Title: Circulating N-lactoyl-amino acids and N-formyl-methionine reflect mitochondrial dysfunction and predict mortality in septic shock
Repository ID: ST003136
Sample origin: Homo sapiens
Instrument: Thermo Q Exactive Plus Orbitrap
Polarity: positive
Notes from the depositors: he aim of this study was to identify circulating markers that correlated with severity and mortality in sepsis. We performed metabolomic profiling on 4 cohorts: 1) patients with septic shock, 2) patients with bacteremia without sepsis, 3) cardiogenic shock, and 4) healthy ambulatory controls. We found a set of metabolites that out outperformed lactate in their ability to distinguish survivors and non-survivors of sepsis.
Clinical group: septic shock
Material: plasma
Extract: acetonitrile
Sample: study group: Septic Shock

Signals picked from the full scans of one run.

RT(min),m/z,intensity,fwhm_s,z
3.84,228.098,1.8e5,5,-
3.84,118.065,1.8e5,12,-
3.84,299.139,1.5e5,13,-
3.84,302.196,1.4e5,17,-
3.84,408.180,1.0e5,10,-
3.84,549.517,9.8e4,10,-
3.84,308.018,9.5e4,6,-
3.84,274.119,8.3e4,5,-
3.84,564.193,8.0e4,4,-
3.84,256.821,7.5e4,12,-
3.84,815.260,7.3e4,6,-
3.84,285.181,6.7e4,5,-
3.84,211.071,6.7e4,5,-
3.84,266.106,6.2e4,10,-
3.84,312.155,5.5e4,10,-
3.84,179.093,5.3e4,6,-
3.84,629.800,5.3e4,11,-
3.84,180.087,5.2e4,10,-
3.86,137.046,1.4e6,5,1
3.86,122.081,1.3e6,11,1
3.86,298.115,4.0e5,5,-
3.86,269.088,2.7e5,5,-
3.86,166.072,2.4e5,7,-
3.86,134.060,1.5e5,5,-
3.86,646.416,1.5e5,5,-
3.86,217.097,1.2e5,5,-
3.86,89.035,9.8e4,15,-
3.86,389.125,8.3e4,9,-
3.86,186.087,8.0e4,5,-
3.86,206.118,7.4e4,7,-
3.86,568.238,6.8e4,10,-
3.86,98.919,6.1e4,14,-
3.86,174.033,6.0e4,7,-
3.86,246.184,6.0e4,5,-
3.88,173.129,2.2e5,10,-
3.88,155.045,1.6e5,6,-
3.88,172.072,1.5e5,8,-
3.88,245.096,1.4e5,4,-
3.88,343.006,8.6e4,7,-
3.88,249.021,7.7e4,5,-
3.88,138.907,7.3e4,13,-
3.88,287.100,6.8e4,18,-
3.88,586.206,6.0e4,17,-
3.88,345.003,5.5e4,6,-
3.88,268.152,5.4e4,5,-
3.88,142.061,5.1e4,36,-
3.90,171.063,1.1e5,5,-
3.90,99.092,9.1e4,10,-
3.90,189.087,7.9e4,6,-
3.90,134.027,6.0e4,6,-
3.90,140.904,5.1e4,10,-
3.92,80.948,6.4e5,15,-
3.92,406.189,5.9e5,15,-
3.92,263.103,3.2e5,8,1
3.92,420.204,2.2e5,20,-
3.92,186.113,1.5e5,8,-
3.92,237.087,1.3e5,5,-
3.92,376.269,1.2e5,8,-
3.92,430.316,1.0e5,5,-
3.92,502.286,8.5e4,8,-
3.92,274.165,7.4e4,8,-
3.92,507.241,6.5e4,6,-
3.92,172.133,5.6e4,9,-
3.92,128.933,5.0e4,13,-
3.92,339.178,5.0e4,5,-
3.94,82.945,2.4e5,17,-
3.94,370.117,2.0e5,17,-
3.94,96.922,1.7e5,16,-
3.94,194.054,1.2e5,6,-
3.94,285.085,1.1e5,6,-
3.94,196.865,8.3e4,15,-
3.94,98.071,7.9e4,55,-
3.94,198.862,7.9e4,14,-
3.94,224.074,6.0e4,5,-
3.94,326.196,5.8e4,6,-
3.94,337.162,5.4e4,6,-
3.94,208.118,4.6e4,8,-
3.97,205.101,1.4e6,5,1
3.97,175.090,1.2e6,14,1
3.97,227.083,4.2e5,6,1
3.97,191.107,2.0e5,5,-
3.97,141.102,1.9e5,12,-
3.97,425.142,1.6e5,5,-
3.97,173.096,1.5e5,6,-
3.97,300.181,1.1e5,8,-
3.97,102.037,7.7e4,14,-
3.97,238.071,6.4e4,6,-
3.97,275.106,5.7e4,20,-
3.97,449.178,4.5e4,5,-
3.99,195.088,7.2e4,9,-
3.99,244.079,5.0e4,5,-
4.01,104.992,2.3e5,13,-
4.01,128.954,5.4e4,5,-
4.01,251.128,5.1e4,5,-
4.03,199.001,7.4e5,16,1
4.03,434.166,2.5e5,4,-
4.03,125.071,1.7e5,54,-
4.03,265.035,1.6e5,7,-
4.03,263.154,1.3e5,9,-
4.03,73.076,1.3e5,11,-
4.03,157.975,1.2e5,14,-
4.03,176.038,1.1e5,9,-
4.03,97.040,6.8e4,42,-
4.03,386.091,5.7e4,11,-
4.03,159.970,5.5e4,11,-
4.03,139.988,5.2e4,11,-
4.03,394.189,4.8e4,9,-
4.05,118.065,7.7e5,5,-
4.05,219.170,2.9e5,7,-
4.05,351.032,2.0e5,5,-
4.05,157.076,1.6e5,6,-
4.05,462.197,1.4e5,6,-
4.05,183.069,1.1e5,10,-
4.05,136.062,4.7e4,15,-
4.05,358.118,4.5e4,11,-
4.07,146.060,1.2e6,5,-
4.07,159.092,1.1e6,6,1
4.07,409.187,5.7e5,6,-
4.07,120.075,5.5e5,6,-
4.07,94.065,5.4e5,3,-
4.07,336.135,4.5e5,11,-
4.07,132.081,3.8e5,7,-
4.07,271.075,3.2e5,5,-
4.07,293.056,3.1e5,5,-
4.07,130.065,2.8e5,8,-
4.07,206.095,2.6e5,4,-
4.07,394.995,1.7e5,5,-
4.07,436.122,1.4e5,6,-
4.07,467.152,1.4e5,7,-
4.07,206.118,1.4e5,6,-
4.07,134.118,8.7e4,29,-
4.07,338.150,5.6e4,5,-
4.09,144.081,9.2e5,8,-
4.09,453.151,5.2e5,6,1
4.09,408.251,4.2e5,5,-
4.09,281.031,2.9e5,6,-
4.09,337.142,1.8e5,15,-
4.09,758.568,1.6e5,8,-
4.09,170.092,1.3e5,20,-
4.11,210.050,1.4e6,13,1
4.11,91.054,1.3e6,7,1
4.11,386.238,1.2e6,6,2
4.11,190.086,1.2e6,6,-
4.11,710.417,9.1e5,5,1
4.11,77.038,5.6e5,6,-
4.11,367.063,5.0e5,5,-
4.11,325.162,4.7e5,6,-
4.11,355.712,4.2e5,7,-
4.11,93.070,3.6e5,6,-
4.11,389.045,3.1e5,3,-
4.11,102.046,3.0e5,6,-
4.11,74.024,2.9e5,7,-
4.11,148.076,2.4e5,8,-
4.11,121.065,2.3e5,6,-
4.11,119.073,2.2e5,7,-
4.11,104.062,2.2e5,5,-
4.11,146.980,1.5e5,7,-
4.11,409.067,1.4e5,7,-
4.11,117.114,1.3e5,5,-
4.11,423.126,1.3e5,6,-
4.11,299.139,1.3e5,6,-
4.11,135.003,1.1e5,8,-
4.11,786.600,1.1e5,6,-
4.13,207.113,8.1e5,7,-
4.13,163.086,7.8e5,7,-
4.13,86.096,7.3e5,5,-
4.13,121.078,7.1e5,6,-
4.13,174.055,5.9e5,6,-
4.13,333.699,5.7e5,6,-
4.13,627.320,4.7e5,6,-
4.13,451.136,4.5e5,8,-
4.13,85.028,3.6e5,5,-
4.13,210.090,3.1e5,6,-
4.13,275.124,2.6e5,5,-
4.13,105.070,2.5e5,5,-
4.13,214.047,2.4e5,5,-
4.13,175.079,2.2e5,7,-
4.13,198.062,1.9e5,5,-
4.13,175.119,1.9e5,15,-
4.13,150.055,1.7e5,6,-
4.13,236.170,1.5e5,6,-
4.13,380.256,1.5e5,25,-
4.13,301.118,1.2e5,6,-
4.13,104.049,9.9e4,6,-
4.15,599.267,9.1e5,5,-
4.15,319.069,6.0e5,5,-
4.15,651.371,5.1e5,6,-
4.15,591.317,5.0e5,6,-
4.15,261.094,4.9e5,8,-
4.15,794.468,4.3e5,6,-
4.15,282.027,3.2e5,9,-
4.15,440.117,2.6e5,7,-
4.15,673.353,2.0e5,5,-
4.15,130.050,1.9e5,9,-
4.15,501.198,1.8e5,6,-
4.15,430.162,1.7e5,16,-
4.15,144.102,9.6e4,11,-
4.17,473.259,1.3e6,5,1
4.17,517.223,1.0e6,6,-
4.17,646.416,8.9e5,6,1
